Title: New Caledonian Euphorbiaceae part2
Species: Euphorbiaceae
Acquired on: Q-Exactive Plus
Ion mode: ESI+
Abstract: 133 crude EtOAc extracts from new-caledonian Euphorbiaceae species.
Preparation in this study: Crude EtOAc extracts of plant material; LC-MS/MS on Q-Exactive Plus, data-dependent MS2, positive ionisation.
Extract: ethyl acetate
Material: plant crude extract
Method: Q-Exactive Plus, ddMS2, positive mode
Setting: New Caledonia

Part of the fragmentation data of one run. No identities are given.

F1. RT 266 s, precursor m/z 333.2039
(81.070 7)
(93.070 4)
(95.086 5)
(107.085 4)
(119.086 6)
(121.101 4)
(131.085 4)
(145.101 4)
(191.106 4)
(201.908 3)
(248.855 3)
(264.132 5)
(301.178 5)
(315.195 4)
(333.203 100)

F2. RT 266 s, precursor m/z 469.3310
(95.086 35)
(107.086 34)
(109.102 31)
(119.086 68)
(121.101 51)
(133.101 40)
(145.101 36)
(159.117 39)
(161.132 100)
(173.133 38)
(175.148 47)
(179.143 54)
(187.148 46)
(189.164 50)
(193.158 31)
(199.148 52)
(201.164 58)
(389.284 47)

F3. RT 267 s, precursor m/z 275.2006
(55.055 34)
(67.055 55)
(69.070 41)
(79.055 59)
(81.070 75)
(91.055 53)
(93.070 100)
(95.086 57)
(105.070 88)
(107.086 83)
(119.086 83)
(121.101 64)
(133.101 99)
(135.117 54)
(145.101 37)
(147.117 77)
(159.117 34)
(275.200 67)

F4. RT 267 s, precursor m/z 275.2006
(67.055 27)
(69.070 29)
(79.055 28)
(81.070 47)
(91.055 42)
(93.070 44)
(95.086 35)
(105.070 82)
(107.086 36)
(119.086 78)
(121.101 29)
(131.086 32)
(133.101 93)
(135.080 28)
(145.101 32)
(147.117 60)
(159.117 29)
(275.200 100)

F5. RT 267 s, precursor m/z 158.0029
(55.935 18)
(74.938 8)
(76.933 5)
(78.998 19)
(97.008 30)
(102.092 5)
(106.992 100)
(115.964 20)
(116.005 8)
(117.960 13)
(125.003 99)
(128.951 22)
(135.945 11)
(146.961 6)

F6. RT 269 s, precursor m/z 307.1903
(55.055 22)
(57.034 30)
(67.055 27)
(69.070 18)
(79.055 23)
(81.070 42)
(83.050 91)
(91.055 21)
(93.070 24)
(95.086 25)
(105.070 26)
(107.086 18)
(109.101 18)
(111.044 100)
(119.086 24)
(121.101 17)
(135.080 19)
(289.179 26)

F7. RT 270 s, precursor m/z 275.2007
(67.055 28)
(69.070 24)
(81.070 37)
(83.086 21)
(91.055 43)
(93.070 33)
(95.086 32)
(105.070 72)
(107.086 29)
(119.086 71)
(131.086 29)
(133.101 92)
(145.101 34)
(147.117 78)
(159.117 43)
(161.133 24)
(257.190 21)
(275.200 100)

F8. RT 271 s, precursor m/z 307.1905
(55.055 24)
(57.034 24)
(67.055 24)
(79.055 26)
(81.070 48)
(83.050 83)
(91.055 22)
(93.070 32)
(95.086 23)
(105.070 21)
(107.050 31)
(107.086 28)
(109.029 21)
(109.065 16)
(111.044 100)
(119.086 25)
(133.101 21)
(135.081 27)

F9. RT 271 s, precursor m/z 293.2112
(55.055 39)
(67.055 59)
(69.071 47)
(71.086 74)
(79.055 44)
(81.070 87)
(83.086 43)
(93.070 81)
(95.050 38)
(95.086 78)
(99.081 40)
(107.086 61)
(109.102 39)
(119.086 39)
(121.101 41)
(133.101 38)
(151.112 100)
(177.127 47)

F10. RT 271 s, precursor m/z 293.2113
(67.055 42)
(69.070 39)
(71.086 82)
(79.055 39)
(81.070 54)
(83.086 34)
(91.055 37)
(93.070 50)
(95.049 40)
(95.086 47)
(99.081 36)
(107.086 50)
(119.086 32)
(133.101 37)
(151.112 100)
(161.096 36)
(163.112 37)
(177.127 58)

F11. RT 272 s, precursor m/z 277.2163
(67.055 39)
(69.070 24)
(71.050 22)
(79.055 54)
(81.070 57)
(83.086 21)
(93.070 100)
(95.086 57)
(105.070 20)
(107.086 83)
(109.101 27)
(119.086 29)
(121.101 89)
(133.101 29)
(135.117 72)
(147.117 23)
(149.132 44)
(277.216 29)

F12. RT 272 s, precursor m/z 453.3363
(81.070 41)
(95.086 68)
(105.070 35)
(107.086 62)
(109.101 49)
(119.086 70)
(121.101 60)
(133.101 57)
(145.101 45)
(147.117 42)
(159.117 57)
(161.132 36)
(173.133 36)
(175.148 35)
(187.148 68)
(189.164 77)
(201.164 100)
(215.180 43)

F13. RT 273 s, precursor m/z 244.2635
(57.071 46)
(62.061 74)
(71.086 36)
(85.102 20)
(105.070 3)
(166.995 9)
(185.006 6)
(227.071 5)
(244.263 100)

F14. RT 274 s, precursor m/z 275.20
(55.055 19)
(67.055 28)
(69.070 20)
(79.055 22)
(81.070 43)
(91.055 43)
(93.070 30)
(95.086 30)
(105.070 77)
(107.086 30)
(119.086 74)
(121.101 21)
(131.086 29)
(133.101 98)
(145.101 34)
(147.117 79)
(159.117 23)
(275.200 100)

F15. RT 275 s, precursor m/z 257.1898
(81.070 26)
(107.086 22)
(119.086 25)
(121.101 97)
(131.086 56)
(143.085 33)
(145.101 100)
(157.101 33)
(159.117 47)
(169.101 23)
(171.117 35)
(173.132 30)
(183.116 34)
(197.132 25)
(197.974 36)
(199.148 44)
(239.180 34)
(257.190 83)

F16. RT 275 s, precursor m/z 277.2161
(55.055 24)
(67.055 43)
(69.070 31)
(79.055 47)
(81.070 61)
(83.086 23)
(93.070 100)
(95.086 79)
(105.070 22)
(107.086 63)
(109.101 27)
(119.086 27)
(121.101 71)
(133.101 31)
(135.117 61)
(147.117 25)
(149.133 31)
(277.216 62)

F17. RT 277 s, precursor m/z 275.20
(55.055 22)
(67.055 24)
(69.070 26)
(81.070 35)
(91.055 45)
(93.070 30)
(95.086 32)
(105.070 86)
(107.086 30)
(119.086 82)
(121.101 22)
(131.085 25)
(133.101 100)
(145.101 37)
(147.117 78)
(159.117 33)
(161.132 23)
(275.200 95)

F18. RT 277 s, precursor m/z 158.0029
(55.935 15)
(74.938 8)
(76.933 5)
(78.997 18)
(97.008 30)
(102.092 5)
(106.992 97)
(115.964 24)
(116.005 8)
(117.960 17)
(125.003 100)
(128.951 19)
(133.975 4)
(135.945 10)
(146.961 5)

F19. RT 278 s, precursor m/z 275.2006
(55.055 27)
(67.055 37)
(69.070 32)
(79.055 32)
(81.070 56)
(91.055 56)
(93.070 60)
(95.086 49)
(105.070 84)
(107.086 48)
(119.086 96)
(121.101 39)
(131.086 30)
(133.101 100)
(145.101 38)
(147.117 79)
(159.117 35)
(275.200 69)

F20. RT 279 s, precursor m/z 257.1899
(81.070 25)
(95.086 29)
(121.101 47)
(131.086 48)
(143.086 25)
(145.101 87)
(157.101 44)
(159.117 60)
(169.102 23)
(171.117 43)
(173.133 50)
(183.117 37)
(185.133 23)
(197.132 31)
(197.974 25)
(199.148 44)
(239.179 35)
(257.190 100)

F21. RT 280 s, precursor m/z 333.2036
(53.361 6)
(64.451 27)
(64.455 35)
(96.775 7)
(110.199 5)
(146.625 5)
(333.203 100)

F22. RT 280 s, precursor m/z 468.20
(105.034 100)
(106.037 12)
(117.070 4)
(224.107 43)
(225.110 14)
(264.139 4)
(274.083 8)
(385.191 9)
(386.194 6)
(407.173 40)
(408.176 27)
(468.197 25)

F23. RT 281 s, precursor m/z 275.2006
(55.055 22)
(67.055 26)
(81.070 46)
(91.055 52)
(93.070 39)
(95.086 34)
(105.070 71)
(107.086 36)
(119.086 78)
(121.101 30)
(131.086 27)
(133.101 100)
(145.101 39)
(147.117 73)
(159.117 32)
(161.133 21)
(173.132 40)
(275.201 80)

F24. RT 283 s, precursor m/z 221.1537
(69.070 5)
(81.070 6)
(85.029 6)
(93.070 7)
(95.086 7)
(107.086 8)
(119.086 12)
(121.101 9)
(133.101 21)
(135.117 6)
(145.101 6)
(151.075 16)
(161.132 70)
(162.136 6)
(175.148 6)
(179.143 9)
(203.143 5)
(221.153 100)

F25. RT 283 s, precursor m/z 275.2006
(55.055 29)
(67.055 50)
(69.070 34)
(79.055 61)
(81.070 63)
(91.055 52)
(93.070 100)
(95.086 52)
(105.070 83)
(107.086 74)
(109.101 30)
(119.086 76)
(121.101 67)
(133.101 88)
(135.117 60)
(145.101 29)
(147.117 60)
(275.200 46)

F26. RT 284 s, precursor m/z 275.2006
(55.055 19)
(67.055 27)
(69.070 24)
(79.055 20)
(81.070 40)
(91.055 46)
(93.070 29)
(95.086 31)
(105.070 77)
(107.086 28)
(119.086 84)
(121.101 18)
(131.085 26)
(133.101 100)
(145.101 27)
(147.117 72)
(159.117 26)
(275.200 88)

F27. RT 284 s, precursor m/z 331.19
(69.070 3)
(79.055 3)
(81.070 8)
(93.070 4)
(95.086 3)
(105.070 3)
(107.086 4)
(109.101 4)
(121.101 3)
(133.101 5)
(138.819 2)
(147.117 3)
(151.075 4)
(157.102 3)
(181.049 5)
(213.078 2)
(299.161 4)
(331.188 100)

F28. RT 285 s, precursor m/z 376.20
(57.071 28)
(155.016 11)
(211.078 39)
(212.082 9)
(302.133 6)
(319.136 19)
(320.139 8)
(343.172 18)
(344.175 9)
(358.196 100)
(359.199 63)
(360.195 11)
(376.202 74)

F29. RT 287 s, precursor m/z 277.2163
(55.055 15)
(67.055 30)
(69.071 20)
(79.055 58)
(81.070 41)
(91.055 17)
(93.070 100)
(95.086 41)
(105.070 17)
(107.086 72)
(109.102 22)
(119.086 19)
(121.101 71)
(133.101 20)
(135.117 64)
(147.117 16)
(149.132 26)
(277.215 16)

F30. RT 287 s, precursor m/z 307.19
(57.034 95)
(67.055 60)
(73.065 61)
(81.070 100)
(83.050 93)
(93.070 57)
(95.086 67)
(105.070 50)
(107.049 54)
(107.086 45)
(109.065 48)
(111.044 98)
(119.086 65)
(123.080 47)
(133.101 52)
(150.951 60)
(279.120 65)
(297.129 45)

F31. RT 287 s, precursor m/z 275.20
(67.055 25)
(69.070 19)
(79.055 18)
(81.070 35)
(91.055 41)
(93.070 26)
(95.086 28)
(105.070 84)
(107.086 26)
(119.086 74)
(121.101 18)
(131.086 24)
(133.101 100)
(145.101 29)
(147.117 70)
(159.117 22)
(161.132 19)
(275.200 73)

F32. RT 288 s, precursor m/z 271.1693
(81.070 24)
(93.070 43)
(95.086 29)
(105.070 27)
(107.086 34)
(109.065 77)
(135.080 57)
(143.086 34)
(145.101 33)
(157.101 23)
(159.080 31)
(169.101 34)
(171.117 85)
(195.117 100)
(211.148 53)
(213.127 98)
(253.158 25)
(271.169 52)

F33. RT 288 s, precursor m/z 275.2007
(55.055 27)
(67.055 43)
(69.070 35)
(79.055 60)
(81.070 61)
(91.055 53)
(93.070 100)
(95.086 50)
(105.070 88)
(107.086 79)
(109.101 29)
(119.086 79)
(121.101 68)
(133.101 100)
(135.117 56)
(145.101 27)
(147.117 65)
(275.201 47)

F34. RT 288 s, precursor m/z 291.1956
(55.055 51)
(67.055 66)
(71.086 60)
(79.055 52)
(81.070 96)
(93.070 88)
(95.086 70)
(105.070 62)
(107.049 91)
(107.086 70)
(109.065 52)
(119.086 71)
(121.065 56)
(135.080 100)
(145.101 49)
(149.096 69)
(273.185 73)
(291.195 77)

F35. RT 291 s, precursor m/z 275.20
(55.055 21)
(67.055 24)
(69.071 25)
(81.070 39)
(91.055 49)
(93.070 27)
(95.086 29)
(105.070 85)
(107.086 27)
(119.086 79)
(131.086 26)
(133.101 100)
(145.101 30)
(147.117 76)
(159.117 29)
(161.133 20)
(191.143 27)
(275.200 85)

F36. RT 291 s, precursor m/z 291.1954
(57.071 51)
(67.055 48)
(79.055 57)
(81.070 70)
(85.065 53)
(93.070 53)
(95.086 48)
(107.049 69)
(107.086 48)
(109.102 44)
(119.086 70)
(131.086 35)
(135.081 62)
(145.101 41)
(147.081 51)
(149.096 36)
(273.185 34)
(291.195 100)

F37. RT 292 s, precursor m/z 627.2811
(449.196 4)
(493.223 5)
(494.230 8)
(495.237 8)
(507.240 25)
(508.243 5)
(539.223 5)
(549.249 5)
(567.260 100)
(568.264 21)
(579.224 4)
(609.270 5)
(627.281 89)

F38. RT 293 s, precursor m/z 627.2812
(435.220 4)
(449.194 6)
(464.219 5)
(494.230 10)
(495.237 11)
(496.242 5)
(507.240 28)
(508.242 22)
(539.222 6)
(549.249 5)
(550.254 5)
(567.260 100)
(568.263 86)
(569.268 11)
(596.259 5)
(610.275 5)
(627.281 84)

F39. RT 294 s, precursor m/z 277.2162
(55.055 15)
(67.055 27)
(69.070 19)
(79.055 52)
(81.070 36)
(83.086 12)
(91.055 14)
(93.070 100)
(95.086 29)
(105.070 13)
(107.086 58)
(109.101 15)
(119.086 14)
(121.101 58)
(133.101 14)
(135.117 56)
(149.132 25)
(277.216 13)

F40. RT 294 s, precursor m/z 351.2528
(67.055 44)
(79.055 52)
(81.070 69)
(91.055 37)
(93.070 91)
(95.086 60)
(105.070 59)
(107.086 67)
(119.086 75)
(121.101 61)
(131.085 33)
(133.101 84)
(135.117 79)
(147.117 98)
(149.132 39)
(159.117 33)
(161.132 50)
(259.205 100)

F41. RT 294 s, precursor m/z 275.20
(55.055 20)
(67.055 29)
(69.070 25)
(79.055 24)
(81.070 49)
(91.054 48)
(93.070 32)
(95.086 35)
(105.070 84)
(107.086 27)
(119.086 84)
(131.086 27)
(133.101 100)
(145.101 32)
(147.117 71)
(159.117 33)
(161.132 24)
(275.200 99)

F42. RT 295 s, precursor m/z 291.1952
(55.055 52)
(57.034 52)
(67.055 48)
(79.055 55)
(81.070 100)
(93.070 56)
(95.086 50)
(105.070 52)
(107.086 55)
(109.065 63)
(117.070 45)
(119.086 71)
(131.086 57)
(135.080 91)
(145.101 52)
(147.080 54)
(161.096 43)
(291.195 51)

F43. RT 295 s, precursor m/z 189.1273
(69.034 5)
(105.070 6)
(119.086 7)
(133.101 8)
(143.085 6)
(145.101 19)
(147.080 5)
(147.117 8)
(156.093 41)
(159.117 24)
(171.117 100)
(172.120 9)
(174.104 6)
(189.127 88)

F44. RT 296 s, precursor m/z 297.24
(55.055 28)
(67.055 64)
(69.070 62)
(79.055 32)
(81.070 100)
(83.050 14)
(83.086 18)
(93.070 49)
(95.086 85)
(97.065 21)
(97.101 29)
(107.086 30)
(109.101 43)
(121.101 76)
(123.117 26)
(133.101 16)
(135.117 24)
(139.112 36)

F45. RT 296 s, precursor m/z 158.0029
(55.935 12)
(74.938 12)
(76.933 6)
(78.997 19)
(97.008 31)
(102.092 5)
(106.992 97)
(115.964 31)
(116.005 6)
(117.960 20)
(125.003 100)
(128.951 16)
(133.975 5)
(135.945 7)
(146.961 4)

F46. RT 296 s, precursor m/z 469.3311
(95.086 48)
(107.086 49)
(109.101 46)
(119.086 80)
(121.101 42)
(133.101 56)
(135.117 40)
(145.101 63)
(147.117 34)
(159.116 53)
(161.133 35)
(173.132 46)
(175.148 63)
(187.148 76)
(199.148 87)
(201.164 100)
(213.163 38)
(217.158 32)

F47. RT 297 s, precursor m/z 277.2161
(55.055 16)
(67.055 31)
(69.070 20)
(79.055 52)
(81.070 41)
(83.086 14)
(93.070 100)
(95.086 37)
(105.070 17)
(107.086 64)
(109.101 14)
(111.081 15)
(119.086 16)
(121.101 58)
(133.101 16)
(135.117 63)
(149.132 28)
(277.216 18)

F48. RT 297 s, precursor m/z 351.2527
(67.055 50)
(79.055 49)
(81.070 67)
(91.055 32)
(93.070 90)
(95.086 64)
(105.070 60)
(107.086 70)
(119.086 78)
(121.101 62)
(133.101 95)
(135.117 73)
(145.101 41)
(147.117 98)
(149.132 46)
(159.117 38)
(161.132 65)
(259.205 100)

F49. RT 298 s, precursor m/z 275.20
(55.055 19)
(67.055 27)
(69.071 25)
(79.055 25)
(81.070 45)
(91.055 46)
(93.070 34)
(95.086 30)
(105.070 85)
(107.086 34)
(119.086 82)
(131.086 28)
(133.101 100)
(145.101 32)
(147.117 72)
(159.117 25)
(161.133 23)
(275.201 90)

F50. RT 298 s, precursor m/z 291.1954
(57.034 48)
(67.055 33)
(79.055 30)
(81.070 40)
(91.055 23)
(93.070 36)
(95.086 22)
(105.070 20)
(107.086 38)
(109.065 81)
(117.070 21)
(119.086 23)
(131.085 36)
(135.080 100)
(145.101 25)
(149.096 23)
(161.096 23)
(291.195 20)

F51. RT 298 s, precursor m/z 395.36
(98.097 31)
(180.174 6)
(182.154 4)
(197.201 100)
(198.185 6)
(198.204 7)
(311.117 14)
(377.352 46)
(378.356 6)
(395.363 31)

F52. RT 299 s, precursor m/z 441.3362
(64.018 45)
(81.070 67)
(93.070 46)
(95.086 100)
(107.086 70)
(109.101 77)
(119.085 49)
(121.101 73)
(123.117 42)
(133.101 52)
(135.117 65)
(145.101 40)
(147.117 63)
(149.132 46)
(159.117 36)
(161.132 43)
(173.133 35)
(441.339 35)

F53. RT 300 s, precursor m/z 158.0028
(55.935 12)
(74.938 11)
(76.933 6)
(78.997 18)
(92.948 4)
(97.008 31)
(102.092 5)
(106.992 93)
(115.964 31)
(116.005 5)
(117.960 19)
(125.003 100)
(128.951 14)
(133.975 6)
(135.945 8)
(146.961 4)

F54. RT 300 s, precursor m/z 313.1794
(81.070 9)
(95.086 23)
(171.081 14)
(173.096 27)
(185.096 10)
(192.911 8)
(197.096 57)
(198.102 9)
(199.112 7)
(201.128 9)
(211.112 16)
(213.127 57)
(217.086 10)
(225.127 7)
(267.174 100)
(268.177 10)
(268.263 33)
(298.083 33)

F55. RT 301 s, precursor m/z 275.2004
(55.055 21)
(67.055 29)
(69.070 27)
(79.055 24)
(81.070 44)
(91.055 52)
(93.070 34)
(95.086 31)
(105.070 90)
(107.086 29)
(119.086 96)
(131.086 27)
(133.101 100)
(145.101 37)
(147.117 72)
(159.117 27)
(161.133 27)
(275.200 97)

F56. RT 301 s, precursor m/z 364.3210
(88.076 8)
(91.055 100)
(92.058 4)
(102.092 6)
(118.087 6)
(242.248 13)
(256.263 55)
(257.267 5)
(272.258 36)
(364.321 27)

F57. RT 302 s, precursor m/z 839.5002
(296.158 2)
(309.190 2)
(472.287 2)
(518.294 41)
(519.298 5)
(573.335 8)
(601.330 12)
(602.343 2)
(627.385 5)
(632.373 18)
(645.394 11)
(712.438 8)
(811.508 20)
(812.509 6)
(839.499 100)

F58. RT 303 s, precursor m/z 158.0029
(55.935 11)
(74.938 13)
(76.934 8)
(78.998 17)
(97.008 31)
(102.092 6)
(106.992 97)
(115.964 35)
(116.005 6)
(117.960 23)
(125.003 100)
(128.951 14)
(133.975 5)
(135.945 6)

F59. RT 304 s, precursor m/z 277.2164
(55.055 19)
(67.055 35)
(69.071 25)
(79.055 54)
(81.070 51)
(93.070 100)
(95.086 35)
(105.070 19)
(107.086 63)
(109.101 23)
(119.086 22)
(121.101 60)
(133.101 22)
(135.117 64)
(137.060 38)
(147.117 19)
(149.133 28)
(277.216 19)

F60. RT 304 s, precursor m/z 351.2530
(67.055 58)
(79.055 48)
(81.070 75)
(91.055 41)
(93.070 100)
(95.086 63)
(105.070 57)
(107.086 76)
(119.086 88)
(121.101 56)
(133.101 93)
(135.117 72)
(145.101 48)
(147.117 93)
(149.133 45)
(159.117 38)
(161.132 59)
(259.206 90)

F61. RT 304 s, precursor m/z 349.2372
(57.034 82)
(67.055 74)
(79.055 57)
(81.070 100)
(91.055 63)
(93.070 89)
(95.086 80)
(105.070 82)
(107.086 73)
(109.101 46)
(119.086 80)
(121.101 48)
(131.085 59)
(133.101 70)
(145.101 80)
(147.117 47)
(159.117 51)
(219.174 46)

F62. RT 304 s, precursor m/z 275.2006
(55.055 21)
(67.055 23)
(69.070 22)
(79.055 21)
(81.070 39)
(91.055 53)
(93.070 29)
(95.086 32)
(105.070 92)
(107.086 26)
(119.086 86)
(131.086 29)
(133.101 100)
(145.101 35)
(147.117 77)
(159.117 27)
(161.132 25)
(275.200 78)

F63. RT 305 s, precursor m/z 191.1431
(67.055 17)
(71.050 25)
(85.065 18)
(93.070 15)
(95.086 12)
(105.070 28)
(107.086 95)
(109.101 100)
(119.086 12)
(121.101 25)
(131.086 42)
(133.101 43)
(135.080 13)
(145.101 17)
(147.117 32)
(149.132 23)
(173.132 47)
(191.143 71)

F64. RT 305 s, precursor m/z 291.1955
(67.055 42)
(79.055 54)
(81.070 100)
(91.055 36)
(93.070 44)
(95.086 46)
(97.102 39)
(105.070 43)
(107.049 36)
(107.086 43)
(109.065 41)
(117.070 38)
(119.086 70)
(131.086 36)
(135.080 46)
(145.101 39)
(147.080 40)
(291.195 86)

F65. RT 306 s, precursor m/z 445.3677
(81.070 64)
(95.086 100)
(107.086 55)
(109.101 50)
(119.086 50)
(121.101 61)
(133.101 49)
(135.117 63)
(145.101 46)
(147.117 51)
(159.117 40)
(161.133 62)
(163.148 40)
(175.148 53)
(187.148 38)
(189.164 50)
(191.180 56)
(201.164 53)

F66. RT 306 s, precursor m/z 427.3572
(69.070 21)
(81.070 65)
(93.070 23)
(95.086 100)
(107.086 25)
(109.101 50)
(119.086 23)
(121.101 32)
(123.117 37)
(133.101 24)
(135.117 31)
(137.132 80)
(145.101 21)
(147.117 21)
(149.132 25)
(159.117 20)
(161.132 21)
(173.132 20)

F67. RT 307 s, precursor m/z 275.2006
(55.055 30)
(67.055 45)
(69.070 36)
(79.055 55)
(81.070 66)
(91.055 44)
(93.070 100)
(95.086 55)
(105.070 70)
(107.086 71)
(119.086 65)
(121.101 58)
(131.086 34)
(133.101 76)
(135.117 51)
(145.101 32)
(147.117 63)
(275.200 66)

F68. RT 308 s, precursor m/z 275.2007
(67.055 26)
(69.070 21)
(79.055 22)
(81.070 40)
(91.055 35)
(93.070 38)
(95.086 33)
(105.070 71)
(107.086 35)
(119.086 60)
(121.101 25)
(131.086 33)
(133.101 77)
(145.101 28)
(147.117 63)
(159.117 27)
(257.190 21)
(275.200 100)

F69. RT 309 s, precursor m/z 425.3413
(64.018 22)
(69.070 21)
(81.070 32)
(95.086 44)
(107.086 29)
(109.101 40)
(119.086 27)
(121.101 35)
(123.117 25)
(133.101 34)
(135.117 35)
(147.117 32)
(149.132 24)
(159.117 23)
(187.148 26)
(189.164 22)
(205.159 86)
(425.341 100)

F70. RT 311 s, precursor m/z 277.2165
(55.055 17)
(67.055 30)
(69.070 23)
(79.055 54)
(81.070 52)
(93.070 100)
(95.086 39)
(105.070 19)
(107.086 76)
(109.101 20)
(119.086 18)
(121.101 75)
(133.101 23)
(135.117 77)
(137.060 37)
(147.117 15)
(149.132 35)
(277.216 19)

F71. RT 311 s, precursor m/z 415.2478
(67.055 55)
(69.070 41)
(81.070 82)
(95.086 80)
(107.086 41)
(109.101 49)
(119.086 100)
(131.086 49)
(143.085 51)
(145.101 41)
(155.085 51)
(157.065 41)
(157.101 42)
(167.085 60)
(169.101 56)
(171.080 51)
(181.101 47)
(351.232 44)

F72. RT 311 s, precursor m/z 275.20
(55.055 26)
(67.055 30)
(69.070 33)
(79.055 28)
(81.070 46)
(91.055 50)
(93.070 38)
(95.086 37)
(105.070 88)
(107.086 39)
(119.086 74)
(121.101 26)
(131.085 31)
(133.101 100)
(145.101 36)
(147.117 81)
(159.117 26)
(275.200 86)

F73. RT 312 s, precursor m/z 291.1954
(67.055 61)
(69.070 35)
(79.055 50)
(81.070 85)
(91.055 83)
(93.070 66)
(95.050 38)
(95.086 49)
(105.070 62)
(107.086 46)
(109.065 35)
(117.070 41)
(119.086 65)
(131.086 100)
(133.101 38)
(135.080 44)
(145.101 66)
(147.080 46)

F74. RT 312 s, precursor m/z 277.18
(55.055 5)
(67.055 11)
(69.070 7)
(79.055 16)
(81.070 22)
(93.070 30)
(95.086 14)
(107.086 20)
(109.065 6)
(109.101 7)
(111.044 11)
(119.086 6)
(121.101 22)
(133.101 7)
(135.117 20)
(137.060 100)
(147.117 7)
(149.133 9)
